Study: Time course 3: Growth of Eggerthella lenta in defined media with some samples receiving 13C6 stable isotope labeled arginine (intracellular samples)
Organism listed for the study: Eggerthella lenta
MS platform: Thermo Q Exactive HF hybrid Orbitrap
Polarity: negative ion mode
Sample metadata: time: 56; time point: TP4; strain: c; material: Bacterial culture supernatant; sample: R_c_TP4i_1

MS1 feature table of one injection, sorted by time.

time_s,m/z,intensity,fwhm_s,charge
530,101.981,1.7e4,22,-
530,146.972,1.7e4,5,-
530,147.963,1.7e4,29,-
530,317.831,1.6e4,28,-
531,102.020,1.1e5,5,-
531,146.932,3.0e4,14,-
531,174.829,1.3e4,8,-
531,349.868,1.3e4,18,-
531,144.930,1.1e4,6,-
532,96.970,1.1e5,40,-
532,180.900,4.2e4,29,-
532,257.819,3.4e4,29,-
532,148.970,2.9e4,28,-
532,162.839,1.9e4,29,-
532,115.916,1.6e4,9,-
532,367.907,1.6e4,27,-
532,330.900,1.0e4,27,-
535,387.115,2.6e4,4,-
535,168.836,2.3e4,21,-
535,189.858,1.9e4,28,-
535,197.852,1.8e4,24,-
535,265.951,1.3e4,27,-
535,404.105,1.2e4,4,-
535,207.919,5.5e4,28,-
535,112.964,2.0e4,21,-
535,386.842,1.7e4,26,-
535,312.837,1.6e4,25,-
535,259.817,1.4e4,16,-
535,316.875,1.4e4,15,-
535,172.868,1.1e4,27,-
536,119.947,8.9e4,31,-
536,258.916,7.5e4,29,-
536,326.904,6.5e4,27,1
536,90.989,4.1e4,8,-
536,170.833,4.0e4,21,-
536,121.944,2.8e4,31,-
536,167.997,2.8e4,5,-
536,260.916,2.6e4,30,-
536,172.830,2.0e4,17,-
536,116.906,2.0e4,12,-
536,275.906,1.9e4,28,-
536,195.855,1.5e4,15,-
536,385.874,1.0e4,11,-
537,394.891,4.2e4,26,-
537,343.894,1.7e4,26,-
537,472.835,1.4e4,27,-
537,164.035,1.0e4,56,-
538,130.051,1.2e5,8,-
538,102.957,4.3e4,29,-
538,240.911,1.5e4,22,-
538,411.882,1.4e4,26,-
538,117.043,1.2e4,27,-
538,338.860,1.2e4,25,-
538,238.932,1.0e4,25,-
539,184.916,4.8e4,28,-
539,158.046,1.1e4,55,-
540,248.961,6.3e4,28,-
540,255.822,3.4e4,29,-
540,316.948,3.2e4,26,-
540,226.909,1.9e4,27,-
540,202.907,1.2e4,26,-
540,320.891,1.1e4,26,-
540,403.879,1.0e4,16,-
541,201.906,8.0e4,31,-
541,197.963,6.8e4,29,-
541,180.973,5.4e4,28,-
541,243.899,4.6e4,27,-
541,187.861,3.4e4,28,-
541,169.834,2.9e4,27,-
541,315.834,2.3e4,27,-
541,197.890,2.0e4,27,-
541,462.879,1.4e4,15,-
541,191.932,1.4e4,28,-
541,384.936,1.3e4,18,-
541,262.912,1.2e4,28,-
541,128.062,1.1e4,23,-
542,111.020,1.1e5,14,-
542,132.868,8.5e4,31,-
542,229.901,4.4e4,28,-
542,136.863,2.6e4,31,-
542,171.832,1.4e4,27,-
542,333.939,1.4e4,26,-
542,194.856,1.3e4,27,-
542,163.929,1.1e4,27,-
542,115.898,3.9e4,11,-
542,146.934,2.9e4,22,-
542,167.837,2.5e4,27,-
542,144.891,1.8e4,29,-
542,100.915,1.8e4,28,-
542,104.954,1.7e4,29,-
542,396.892,1.4e4,21,-
542,232.854,1.0e4,29,-
542,114.990,1.0e4,27,-
544,216.881,1.7e4,25,-
545,115.916,1.2e4,22,-
545,128.009,1.2e4,24,-
546,130.051,1.3e5,13,-
546,101.934,1.0e5,19,-
546,146.971,2.2e4,25,-
547,91.020,5.1e4,12,-
